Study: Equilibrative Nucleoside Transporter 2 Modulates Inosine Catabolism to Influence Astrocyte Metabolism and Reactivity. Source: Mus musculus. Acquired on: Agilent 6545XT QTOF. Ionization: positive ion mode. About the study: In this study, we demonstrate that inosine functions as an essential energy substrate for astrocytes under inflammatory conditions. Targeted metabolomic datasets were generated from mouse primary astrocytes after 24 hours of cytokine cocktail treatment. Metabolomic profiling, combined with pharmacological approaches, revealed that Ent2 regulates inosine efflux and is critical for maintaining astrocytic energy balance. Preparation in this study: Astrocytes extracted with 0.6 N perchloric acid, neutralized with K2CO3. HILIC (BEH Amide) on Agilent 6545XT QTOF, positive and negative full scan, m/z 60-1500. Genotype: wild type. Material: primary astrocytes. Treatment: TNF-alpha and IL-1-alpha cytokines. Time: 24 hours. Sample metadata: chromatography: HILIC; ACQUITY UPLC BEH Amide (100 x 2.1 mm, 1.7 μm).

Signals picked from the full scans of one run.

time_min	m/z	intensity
6.93	228.226	2.3e3
6.94	89.108	4.0e3
6.96	230.186	5.0e3
6.97	142.086	3.5e3
6.98	98.096	4.1e3
6.99	357.249	7.3e3
7.08	112.112	1.9e3
7.10	175.144	2.3e3
7.14	298.186	1.7e3
7.19	115.123	1.6e3
7.22	369.249	2.0e3
7.23	129.139	4.2e3
7.33	215.223	1.1e4
7.41	158.165	6.9e3
7.45	617.949	1.6e3
7.46	706.082	1.5e3
7.46	706.225	1.3e3
7.46	823.595	1.2e3
7.48	618.075	1.3e3
7.59	216.226	1.2e3
7.62	710.079	4.9e4
7.62	709.935	4.8e4
7.62	828.090	4.5e4
7.62	993.505	3.5e4
7.62	709.792	3.3e4
7.62	710.222	3.2e4
7.62	993.706	3.1e4
7.62	827.922	3.0e4
7.62	993.906	2.3e4
7.62	993.304	2.3e4
7.62	710.365	2.0e4
7.62	994.106	1.3e4
7.62	709.648	1.2e4
7.62	827.755	1.2e4
7.62	710.508	1.0e4
7.62	993.103	7.3e3
7.62	621.444	5.5e3
7.62	621.569	4.6e3
7.62	998.100	3.7e3
7.62	997.900	3.6e3
7.62	998.300	2.2e3
7.62	713.075	1.9e3
7.62	831.752	1.9e3
7.62	998.501	1.8e3
7.62	713.217	1.7e3
7.62	621.821	1.5e3
7.62	713.361	1.5e3
7.62	721.217	1.2e3
7.63	621.319	6.0e3
7.63	621.194	4.4e3
7.63	997.699	2.7e3
7.63	621.068	2.0e3
7.63	712.931	1.4e3
7.63	832.086	1.2e3
7.64	624.066	1.2e3
7.77	206.152	1.5e3
8.05	779.519	1.3e3
8.10	779.611	1.3e3
8.11	104.071	1.5e3
8.12	952.521	1.4e3
8.71	685.280	1.2e3
8.72	343.144	3.5e3
8.75	510.196	1.2e3
8.76	176.092	2.0e3
9.30	224.128	5.1e3
11.44	437.097	1.7e3
12.47	201.102	3.5e3
12.48	123.081	1.4e3
12.54	223.977	1.9e3
12.69	156.138	1.2e3
12.71	97.065	1.3e3
13.03	116.107	1.1e4
13.21	138.066	1.5e3
13.23	122.081	2.4e3
